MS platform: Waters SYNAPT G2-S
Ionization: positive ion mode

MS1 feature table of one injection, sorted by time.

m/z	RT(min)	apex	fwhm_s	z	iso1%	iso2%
293.113	1.85	3.1e3	34	-	-	-
214.106	1.85	3.0e3	47	-	-	-
149.071	1.85	2.9e3	13	-	-	-
193.097	1.85	2.8e3	62	-	-	-
181.048	1.85	2.7e3	29	-	-	-
162.091	1.85	1.8e3	24	-	-	-
239.138	1.94	5.4e3	38	-	-	-
176.070	1.94	4.8e3	29	-	-	-
257.148	1.94	4.8e3	30	-	-	-
179.082	1.94	4.4e3	21	-	-	-
155.070	1.94	4.3e3	26	-	-	-
206.117	1.94	3.9e3	17	-	-	-
227.138	1.94	3.7e3	38	-	-	-
294.134	1.94	3.5e3	26	-	-	-
194.117	1.94	3.4e3	29	-	-	-
215.138	1.94	3.1e3	21	-	-	-
236.127	1.94	3.1e3	29	-	-	-
307.125	1.94	3.0e3	21	-	-	-
386.179	1.94	2.8e3	46	-	-	-
149.107	1.94	2.6e3	29	-	-	-
246.076	1.94	2.6e3	29	-	-	-
295.164	2.00	5.3e3	17	-	-	-
304.120	2.00	5.2e3	16	-	-	-
293.149	2.00	5.2e3	17	-	-	-
167.070	2.00	5.2e3	45	-	-	-
198.112	2.00	4.8e3	21	-	-	-
160.076	2.00	4.8e3	38	-	-	-
210.112	2.00	4.3e3	33	-	-	-
187.108	2.00	3.8e3	33	-	-	-
232.096	2.00	2.8e3	34	-	-	-
285.092	2.00	2.6e3	29	-	-	-
268.117	2.00	2.1e3	34	-	-	-
216.102	2.00	2.0e3	50	-	-	-
141.055	2.00	1.9e3	29	-	-	-
168.080	2.00	1.9e3	43	-	-	-
130.086	2.06	5.1e3	33	-	-	-
193.049	2.06	5.0e3	62	-	-	-
327.140	2.06	4.3e3	29	-	-	-
194.081	2.06	4.1e3	38	-	-	-
289.122	2.06	4.0e3	33	-	-	-
221.128	2.06	3.0e3	38	-	-	-
151.075	2.14	4.9e3	38	-	-	-
121.065	2.14	3.2e3	29	-	-	-
145.064	2.14	3.0e3	45	-	-	-
168.102	2.14	2.1e3	34	-	-	-
219.174	2.14	2.0e3	43	-	-	-
355.099	2.20	5.3e3	38	-	-	-
172.097	2.20	5.2e3	45	-	-	-
318.135	2.20	4.9e3	17	-	-	-
233.128	2.20	2.7e3	21	-	-	-
359.131	2.20	2.5e3	26	-	-	-
215.106	2.20	1.6e3	75	-	-	-
284.092	2.29	4.6e3	17	-	-	-
353.155	2.35	5.3e3	21	-	-	-
249.146	2.35	4.3e3	24	-	-	-
301.116	2.35	4.2e3	47	-	-	-
427.120	2.35	3.9e3	29	-	-	-
313.161	2.35	3.6e3	34	-	-	-
369.113	2.35	2.6e3	38	-	-	-
242.080	2.35	2.3e3	38	-	-	-
415.120	2.35	1.7e3	50	-	-	-
299.108	2.43	5.0e3	50	-	-	-
244.098	2.43	4.5e3	21	-	-	-
209.078	2.43	4.2e3	21	-	-	-
427.192	2.43	4.0e3	43	-	-	-
131.050	2.43	2.8e3	26	-	-	-
159.116	2.43	2.4e3	55	-	-	-
247.131	2.43	2.1e3	24	-	-	-
103.054	2.43	2.1e3	51	-	-	-
288.124	2.43	2.0e3	25	-	-	-
237.147	2.43	1.5e3	92	-	-	-
311.145	2.49	4.8e3	33	-	-	-
353.082	2.49	4.8e3	21	-	-	-
325.124	2.49	4.2e3	50	-	-	-
453.169	2.49	3.6e3	34	-	-	-
260.092	2.49	3.3e3	38	-	-	-
443.149	2.49	3.1e3	55	-	-	-
441.171	2.49	2.6e3	38	-	-	-
471.180	2.55	4.1e3	17	-	-	-
254.099	2.55	3.7e3	21	-	-	-
415.155	2.55	3.6e3	29	-	-	-
439.155	2.55	2.8e3	34	-	-	-
177.090	2.55	2.5e3	62	-	-	-
457.167	2.55	1.9e3	41	-	-	-
291.120	2.55	1.8e3	21	-	-	-
292.117	2.55	1.6e3	25	-	-	-
279.083	2.55	1.6e3	53	-	-	-
403.099	2.55	1.5e3	20	-	-	-
207.137	2.55	1.4e3	82	-	-	-
371.129	2.63	5.5e3	29	-	-	-
139.075	2.63	5.5e3	24	-	-	-
161.096	2.63	4.7e3	38	-	-	-
429.169	2.63	4.0e3	43	-	-	-
273.126	2.63	2.9e3	29	-	-	-
195.100	2.63	2.9e3	21	-	-	-
174.055	2.63	2.6e3	33	-	-	-
443.186	2.63	2.5e3	21	-	-	-
290.138	2.69	2.4e3	82	-	-	-
376.177	2.69	2.1e3	37	-	-	-
184.097	2.77	5.4e3	20	-	-	-
